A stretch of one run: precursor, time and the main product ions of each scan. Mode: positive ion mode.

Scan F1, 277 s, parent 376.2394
```text
* 165.052: 244
* 167.066: 217
* 234.182: 999
```

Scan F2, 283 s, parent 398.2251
```text
* 125.066: 610
* 142.120: 389
* 152.988: 410
* 181.124: 400
* 212.206: 579
* 219.185: 431
* 229.122: 431
* 236.971: 452
* 263.060: 621
* 281.178: 400
* 284.126: 400
* 304.900: 421
* 309.985: 526
* 321.149: 463
* 341.170: 558
* 354.975: 484
* 379.256: 379
* 395.319: 452
* 396.275: 999
* 396.352: 421
```

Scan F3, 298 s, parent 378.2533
```text
* 98.929: 37
* 140.077: 33
* 155.105: 35
* 175.949: 23
* 177.012: 33
* 192.770: 26
* 195.953: 37
* 201.090: 35
* 220.126: 29
* 222.207: 27
* 229.270: 29
* 234.183: 103
* 235.183: 60
* 262.934: 39
* 266.984: 34
* 267.280: 26
* 274.203: 26
* 278.899: 31
* 279.195: 26
* 280.917: 27
* 292.738: 34
* 295.185: 27
* 298.195: 31
* 301.142: 28
* 303.165: 29
* 308.179: 26
* 311.124: 30
* 311.894: 29
* 329.995: 39
* 335.084: 33
* 339.205: 38
* 348.365: 26
* 354.885: 26
* 375.131: 26
* 376.061: 26
* 376.247: 999
```

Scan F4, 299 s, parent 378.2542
```text
* 112.998: 42
* 167.067: 33
* 167.085: 42
* 189.101: 46
* 212.196: 33
* 219.093: 32
* 234.181: 235
* 235.183: 39
* 239.061: 33
* 260.914: 46
* 278.829: 39
* 286.014: 46
* 287.997: 33
* 294.884: 37
* 295.027: 35
* 301.147: 33
* 307.924: 37
* 309.907: 46
* 315.152: 34
* 318.889: 38
* 320.900: 33
* 336.078: 41
* 337.328: 35
* 361.129: 35
* 375.240: 30
* 376.148: 33
* 376.248: 999
```

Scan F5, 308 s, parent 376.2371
```text
* 157.000: 208
* 167.060: 191
* 175.113: 258
* 178.091: 213
* 182.031: 196
* 197.032: 286
* 206.120: 230
* 214.831: 219
* 219.076: 196
* 220.936: 286
* 228.078: 208
* 234.181: 275
* 242.939: 241
* 248.210: 292
* 248.997: 230
* 263.129: 168
* 267.088: 208
* 286.843: 303
* 291.180: 230
* 298.958: 275
* 299.930: 208
* 312.379: 202
* 319.999: 219
* 327.393: 264
* 330.242: 269
* 332.242: 180
* 335.229: 275
* 346.230: 236
* 356.191: 225
* 358.701: 297
* 361.195: 286
* 374.229: 999
```

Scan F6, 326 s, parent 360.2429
```text
* 107.090: 524
* 132.100: 439
* 133.065: 487
* 135.055: 463
* 135.086: 597
* 149.137: 658
* 158.108: 500
* 158.965: 852
* 165.977: 560
* 180.091: 463
* 206.975: 426
* 211.110: 451
* 212.206: 706
* 226.950: 999
* 233.906: 524
* 238.138: 572
* 263.121: 439
* 271.005: 426
* 280.127: 524
* 281.167: 426
* 281.932: 487
* 285.134: 487
* 301.168: 426
* 302.177: 426
* 316.671: 487
* 325.106: 536
* 358.267: 439
```

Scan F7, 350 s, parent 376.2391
```text
* 99.991: 266
* 136.076: 273
* 158.961: 259
* 179.174: 323
* 204.184: 273
* 212.198: 596
* 234.142: 244
* 234.180: 323
* 277.091: 280
* 277.217: 367
* 309.133: 302
* 310.184: 266
* 314.179: 273
* 344.256: 999
* 345.254: 237
* 355.273: 208
* 363.174: 259
* 374.233: 791
```

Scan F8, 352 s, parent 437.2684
```text
* 190.121: 367
* 191.141: 449
* 249.960: 377
* 256.079: 367
* 301.853: 489
* 312.897: 999
* 354.889: 387
* 360.249: 479
* 371.162: 306
* 435.338: 357
* 435.757: 387
```

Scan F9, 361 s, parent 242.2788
```text
* 102.978: 819
* 121.105: 959
* 135.117: 779
* 147.117: 759
* 171.119: 879
* 211.093: 999
```

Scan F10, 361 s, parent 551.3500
```text
* 179.066: 63
* 181.089: 53
* 239.058: 55
* 243.289: 53
* 247.121: 59
* 249.139: 71
* 251.129: 94
* 252.142: 59
* 255.182: 54
* 263.131: 740
* 264.141: 136
* 269.152: 55
* 270.151: 53
* 281.141: 601
* 282.142: 78
* 283.173: 55
* 285.163: 105
* 292.033: 66
* 295.157: 889
* 296.162: 152
* 299.152: 244
* 299.323: 61
* 305.133: 61
* 306.905: 61
* 313.168: 999
* 314.170: 311
* 316.905: 55
* 317.192: 55
* 331.181: 192
* 332.182: 131
* 333.191: 54
* 360.301: 69
* 441.091: 54
* 493.240: 60
* 504.781: 61
* 549.721: 56
```

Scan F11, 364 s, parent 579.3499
```text
* 95.087: 72
* 124.095: 76
* 148.992: 79
* 157.029: 91
* 187.108: 81
* 198.020: 94
* 201.017: 76
* 204.087: 74
* 219.096: 76
* 249.032: 72
* 271.080: 70
* 301.175: 999
* 302.181: 262
* 305.153: 81
* 307.097: 104
* 321.239: 140
* 321.271: 70
* 322.178: 76
* 325.150: 83
* 326.083: 89
* 326.216: 93
* 337.163: 76
* 338.129: 89
* 338.268: 72
* 351.160: 76
* 352.198: 83
* 467.259: 72
* 544.310: 70
* 548.339: 85
* 557.380: 79
* 557.921: 83
* 560.335: 106
* 562.330: 172
* 563.342: 72
* 577.319: 155
* 579.358: 430
```

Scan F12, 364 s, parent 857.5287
```text
* 295.160: 24
* 301.175: 999
* 302.178: 216
* 369.111: 21
* 377.054: 20
* 551.358: 27
* 579.359: 168
* 580.359: 67
* 593.872: 21
* 599.328: 27
* 853.554: 24
```

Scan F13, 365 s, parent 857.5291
```text
* 301.175: 999
* 302.179: 223
* 303.179: 27
* 343.133: 46
* 579.360: 56
* 580.364: 40
* 599.304: 30
```

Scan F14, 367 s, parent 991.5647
```text
* 301.177: 999
* 301.738: 234
* 302.168: 195
* 358.056: 305
* 371.240: 259
* 573.343: 286
* 574.340: 162
* 579.360: 876
* 580.361: 539
* 581.364: 305
* 590.336: 234
* 622.232: 272
* 664.307: 240
* 686.267: 234
* 835.530: 318
* 851.542: 649
* 852.525: 597
* 857.539: 539
* 860.136: 292
* 865.513: 195
* 875.539: 234
* 906.497: 266
* 987.499: 227
* 989.824: 175
```

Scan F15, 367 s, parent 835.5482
```text
* 301.175: 999
* 302.178: 182
* 579.358: 620
* 580.363: 259
* 581.368: 45
```

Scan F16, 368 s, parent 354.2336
```text
* 212.201: 24
* 278.085: 21
* 279.103: 21
* 279.194: 999
* 280.197: 26
* 297.114: 45
* 311.131: 56
* 313.130: 25
* 315.129: 26
* 329.143: 78
```

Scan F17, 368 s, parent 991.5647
```text
* 167.077: 359
* 223.097: 349
* 296.157: 388
* 301.172: 999
* 443.200: 427
* 471.260: 339
* 479.872: 349
* 573.336: 805
* 574.343: 475
* 579.363: 563
* 593.334: 369
* 615.326: 398
* 661.428: 339
* 736.268: 349
* 737.457: 427
* 851.546: 611
* 852.533: 786
* 858.552: 281
* 862.368: 339
* 889.535: 339
* 906.542: 339
* 924.540: 436
* 940.153: 407
* 960.394: 339
* 963.587: 417
* 965.631: 349
* 970.492: 359
* 976.317: 388
* 978.551: 339
* 989.189: 388
```

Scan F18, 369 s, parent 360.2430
```text
* 132.954: 69
* 142.138: 74
* 166.121: 69
* 189.002: 70
* 191.068: 83
* 192.071: 80
* 212.200: 549
* 213.205: 202
* 218.098: 72
* 234.058: 83
* 242.104: 80
* 243.105: 70
* 245.113: 92
* 246.934: 78
* 264.119: 69
* 267.126: 76
* 274.139: 76
* 275.135: 70
* 279.192: 999
* 280.195: 791
* 287.108: 74
* 289.091: 76
* 289.172: 80
* 295.157: 146
* 297.191: 69
* 301.178: 108
* 302.370: 74
* 313.836: 89
* 315.874: 89
* 319.133: 69
* 330.140: 96
* 331.159: 89
* 333.145: 132
* 335.122: 74
* 337.151: 70
* 358.162: 126
```

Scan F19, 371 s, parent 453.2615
```text
* 118.077: 394
* 156.147: 423
* 159.086: 355
* 198.057: 999
* 212.198: 451
* 226.139: 490
* 278.204: 394
* 278.971: 346
* 279.185: 480
* 301.176: 461
* 311.794: 355
* 314.167: 355
* 317.712: 355
* 318.866: 375
* 325.200: 500
* 339.233: 346
* 341.157: 384
* 367.677: 490
* 369.155: 403
* 373.187: 384
* 379.107: 394
* 380.007: 490
* 381.144: 384
* 388.190: 336
* 400.772: 432
* 404.819: 394
* 407.222: 423
* 411.175: 528
* 418.134: 375
* 430.102: 403
* 442.181: 384
* 443.232: 394
* 450.281: 865
* 451.128: 365
* 451.225: 355
* 451.287: 413
```

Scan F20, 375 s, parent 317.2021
```text
* 95.079: 423
* 109.077: 516
* 123.080: 381
* 124.966: 313
* 135.116: 466
* 136.087: 305
* 141.094: 516
* 164.012: 347
* 172.994: 322
* 201.087: 322
* 203.187: 347
* 203.908: 356
* 207.173: 313
* 235.163: 364
* 236.909: 398
* 237.114: 406
* 240.914: 398
* 246.926: 347
* 260.236: 440
* 274.193: 373
* 277.170: 330
* 287.159: 347
* 290.882: 339
* 299.161: 398
* 299.203: 305
* 304.177: 313
* 305.176: 661
* 305.686: 373
* 315.195: 999
* 315.225: 406
```

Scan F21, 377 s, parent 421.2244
```text
* 113.064: 371
* 146.979: 340
* 164.933: 484
* 209.093: 494
* 221.057: 793
* 270.281: 412
* 278.102: 412
* 279.212: 443
* 288.152: 432
* 295.171: 494
* 319.137: 494
* 321.149: 999
* 325.157: 494
* 330.161: 402
* 337.119: 525
* 341.213: 391
* 349.119: 422
* 363.153: 330
* 363.204: 371
* 364.252: 474
* 373.179: 350
* 380.137: 340
* 380.202: 288
* 381.095: 474
* 381.126: 381
* 391.048: 360
* 412.194: 391
* 418.258: 947
* 419.253: 536
```

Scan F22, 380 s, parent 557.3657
```text
* 119.890: 54
* 131.004: 61
* 265.995: 68
* 301.129: 54
* 301.175: 999
* 302.175: 141
* 303.181: 121
* 319.183: 58
* 333.100: 55
* 374.221: 61
* 385.740: 73
* 470.244: 64
* 492.346: 55
* 509.087: 57
* 513.294: 70
* 514.233: 58
* 519.477: 61
* 537.381: 64
```

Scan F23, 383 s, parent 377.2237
```text
* 101.004: 57
* 137.027: 102
* 137.104: 64
* 193.079: 67
* 213.066: 57
* 231.084: 59
* 235.153: 70
* 273.734: 61
* 279.193: 999
* 280.197: 164
* 281.201: 64
* 281.745: 65
* 284.004: 61
* 289.146: 72
* 296.163: 61
* 297.095: 65
* 301.047: 87
* 301.173: 269
* 301.216: 61
* 304.166: 62
* 308.210: 57
* 318.210: 72
* 325.124: 80
* 331.152: 72
* 335.165: 52
* 344.256: 208
* 345.261: 54
* 361.291: 74
* 365.164: 69
* 375.175: 65
* 375.255: 61
```

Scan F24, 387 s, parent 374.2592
```text
* 91.984: 465
* 164.149: 477
* 212.196: 420
* 213.203: 522
* 218.940: 545
* 237.189: 477
* 263.121: 465
* 279.142: 409
* 279.189: 852
* 288.862: 477
* 295.154: 420
* 295.893: 500
* 302.219: 420
* 302.289: 443
* 304.198: 397
* 309.221: 420
* 312.851: 443
* 313.163: 999
* 314.179: 443
* 315.186: 409
* 317.139: 443
* 331.178: 659
* 333.173: 761
* 337.320: 409
* 344.257: 579
* 345.264: 386
* 346.236: 397
* 354.342: 420
* 371.157: 454
* 372.165: 829
```

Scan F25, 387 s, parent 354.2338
```text
* 98.125: 82
* 100.074: 86
* 111.046: 90
* 121.067: 108
* 123.005: 108
* 142.122: 76
* 153.126: 104
* 154.125: 78
* 172.142: 88
* 174.113: 76
* 175.026: 82
* 180.961: 98
* 212.200: 358
* 213.202: 106
* 219.229: 88
* 220.948: 92
* 275.777: 74
* 278.092: 74
* 278.175: 74
* 279.195: 999
* 295.165: 74
* 297.121: 145
* 298.118: 88
* 299.172: 90
* 311.121: 78
* 313.294: 76
* 314.190: 94
* 315.133: 94
* 332.171: 98
* 333.162: 78
* 334.276: 433
* 335.279: 208
* 349.886: 102
* 352.127: 74
* 352.285: 934
* 352.332: 80
```

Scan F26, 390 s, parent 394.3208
```text
* 109.073: 478
* 110.106: 478
* 119.086: 782
* 142.120: 445
* 160.090: 412
* 178.825: 391
* 196.098: 586
* 204.876: 434
* 212.205: 521
* 213.038: 489
* 235.921: 489
* 239.160: 467
* 241.149: 391
* 243.166: 510
* 257.112: 478
* 265.185: 489
* 277.177: 380
* 278.186: 521
* 279.204: 500
* 280.201: 326
* 309.098: 532
* 313.164: 402
* 317.216: 467
* 321.129: 575
* 321.950: 434
* 323.215: 467
* 331.157: 510
* 335.273: 434
* 352.131: 456
* 359.158: 510
* 364.199: 500
* 364.280: 652
* 381.139: 391
* 392.243: 402
* 392.272: 999
```

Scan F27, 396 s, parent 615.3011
```text
* 105.071: 157
* 109.102: 189
* 122.092: 180
* 133.085: 216
* 171.080: 180
* 173.130: 193
* 213.127: 202
* 221.072: 189
* 226.950: 175
* 245.162: 171
* 267.092: 171
* 273.171: 220
* 283.222: 288
* 301.172: 166
* 343.176: 180
* 360.258: 535
* 361.241: 202
* 362.154: 175
* 371.167: 180
* 404.760: 212
* 426.298: 180
* 437.276: 423
* 438.266: 391
* 439.259: 198
* 455.274: 202
* 457.229: 180
* 463.239: 274
* 481.258: 175
* 553.852: 234
* 566.784: 162
* 595.425: 180
* 597.302: 999
* 598.310: 562
* 599.315: 162
* 600.315: 207
* 613.309: 202
```

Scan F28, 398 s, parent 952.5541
```text
* 84.059: 31
* 147.079: 36
* 267.081: 33
* 355.128: 33
* 357.183: 33
* 359.844: 30
* 360.251: 282
* 361.254: 93
* 362.264: 36
* 362.935: 30
* 375.717: 40
* 421.063: 37
* 489.930: 30
* 516.819: 34
* 550.835: 34
* 597.299: 137
* 598.306: 89
* 599.327: 54
* 613.906: 30
* 614.288: 33
* 614.996: 31
* 615.313: 999
* 616.196: 37
* 616.248: 31
* 616.313: 263
* 616.413: 30
* 617.325: 96
* 620.031: 28
* 620.254: 33
* 678.391: 33
* 774.934: 29
* 799.735: 31
* 813.880: 34
* 832.450: 28
* 865.920: 30
* 911.088: 34
```

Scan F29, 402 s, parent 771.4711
```text
* 128.111: 684
* 143.137: 614
* 156.091: 666
* 162.131: 631
* 200.958: 614
* 201.992: 648
* 226.952: 736
* 243.939: 771
* 274.140: 842
* 301.144: 631
* 301.175: 666
* 360.262: 999
* 361.257: 631
* 363.144: 771
* 394.247: 666
* 417.074: 648
* 421.230: 684
* 431.248: 684
* 435.271: 894
* 437.143: 666
* 438.282: 666
* 448.724: 806
* 458.202: 631
* 491.315: 666
* 542.121: 911
* 655.881: 684
* 656.718: 684
* 665.684: 736
* 675.741: 666
* 684.330: 648
* 689.260: 842
* 692.513: 631
* 694.951: 719
* 714.373: 824
* 715.479: 701
* 769.403: 648
```

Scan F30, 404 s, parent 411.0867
```text
* 117.052: 284
* 154.046: 232
* 198.048: 291
* 207.173: 232
* 214.003: 351
* 215.146: 251
* 221.149: 284
* 225.192: 251
* 238.876: 232
* 271.153: 265
* 282.096: 271
* 292.027: 324
* 301.141: 999
* 302.152: 291
* 303.868: 265
* 306.218: 258
* 308.980: 271
* 315.192: 291
* 316.098: 317
* 331.185: 238
* 341.235: 238
* 358.060: 298
* 364.868: 265
* 368.248: 271
* 371.162: 265
* 372.181: 232
* 379.155: 331
* 393.180: 271
* 408.244: 265
* 409.199: 298
* 409.255: 225
```

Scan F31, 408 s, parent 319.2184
```text
* 161.098: 308
* 186.241: 253
* 190.925: 234
* 233.913: 296
* 237.181: 277
* 239.094: 240
* 257.121: 253
* 273.221: 216
* 276.948: 222
* 283.200: 259
* 285.230: 240
* 287.125: 253
* 314.189: 247
* 317.141: 203
* 317.211: 999
* 317.273: 259
```

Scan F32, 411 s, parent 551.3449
```text
* 168.071: 647
* 215.082: 493
* 257.141: 507
* 259.142: 676
* 260.159: 521
* 271.149: 549
* 313.090: 647
* 350.161: 577
* 371.236: 493
* 418.884: 676
* 425.215: 366
* 441.279: 493
* 465.250: 521
* 466.257: 999
* 487.207: 507
* 496.835: 549
* 531.376: 507
* 533.355: 591
* 545.346: 605
* 548.251: 563
```

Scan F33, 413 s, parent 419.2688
```text
* 127.035: 371
* 133.099: 433
* 142.058: 402
* 142.101: 587
* 155.065: 443
* 191.179: 371
* 221.122: 546
* 270.930: 484
* 293.132: 999
* 307.159: 463
* 319.173: 433
* 320.162: 443
* 330.280: 433
* 333.182: 474
* 335.265: 371
* 350.258: 422
* 353.222: 433
* 381.255: 371
* 417.241: 361
```

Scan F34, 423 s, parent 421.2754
```text
* 419.188: 37
* 419.278: 999
```

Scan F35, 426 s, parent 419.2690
```text
* 111.041: 810
* 122.991: 724
* 155.073: 879
* 159.096: 999
* 166.987: 706
* 232.096: 793
* 290.074: 741
* 293.130: 620
* 293.181: 724
* 319.166: 672
* 324.092: 758
* 356.018: 689
* 359.113: 517
* 372.960: 793
```

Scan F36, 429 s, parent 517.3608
```text
* 156.135: 71
* 209.133: 69
* 212.200: 59
* 213.200: 128
* 218.937: 74
* 226.945: 68
* 228.194: 61
* 237.153: 71
* 300.919: 83
* 317.170: 86
* 365.182: 68
* 376.245: 61
* 377.211: 74
* 394.228: 59
* 419.177: 63
* 439.766: 81
* 449.110: 63
* 454.270: 66
* 493.141: 61
* 517.367: 999
```

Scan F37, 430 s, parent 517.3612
```text
* 91.051: 69
* 108.089: 70
* 114.089: 77
* 128.106: 79
* 142.123: 89
* 142.147: 62
* 156.137: 145
* 157.141: 70
* 164.159: 97
* 181.157: 69
* 189.159: 65
* 212.201: 999
* 213.204: 254
* 214.214: 79
* 226.950: 63
* 279.187: 72
* 294.860: 73
* 295.181: 70
* 327.685: 75
* 345.148: 67
* 348.217: 125
* 369.696: 69
* 380.229: 62
* 385.182: 72
* 394.224: 115
* 395.221: 84
* 405.213: 84
* 443.280: 63
* 451.323: 70
* 456.965: 67
* 474.784: 73
* 478.543: 73
* 497.150: 72
* 514.403: 215
* 514.902: 69
* 515.403: 152
```

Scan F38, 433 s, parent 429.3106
```text
* 158.963: 333
* 165.125: 350
* 184.980: 341
* 211.098: 325
* 213.203: 291
* 226.956: 999
* 227.136: 258
* 229.077: 308
* 230.933: 408
* 234.178: 400
* 315.235: 333
* 328.878: 333
* 333.020: 300
* 351.246: 333
* 356.192: 275
* 361.253: 308
* 363.157: 366
* 373.279: 458
* 385.170: 391
* 392.165: 375
* 396.700: 291
* 397.744: 308
* 407.114: 333
* 426.286: 316
* 426.762: 466
* 427.289: 341
```

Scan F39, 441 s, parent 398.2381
```text
* 144.079: 65
* 149.130: 60
* 216.130: 58
* 251.112: 96
* 321.249: 55
* 322.178: 69
* 329.205: 71
* 339.982: 58
* 396.275: 105
* 398.243: 999
```

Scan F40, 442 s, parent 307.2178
```text
* 181.121: 513
* 191.118: 460
* 201.861: 500
* 228.134: 460
* 263.075: 552
* 267.188: 605
* 285.183: 500
* 305.097: 552
* 305.155: 999
* 305.212: 618
```

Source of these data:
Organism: Cyanobacteria
Instrument: maXis
Preparation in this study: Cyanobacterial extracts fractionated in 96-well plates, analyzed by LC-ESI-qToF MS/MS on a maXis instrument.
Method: LC-ESI-qToF MS/MS, maXis
Title: Cyanobacteria
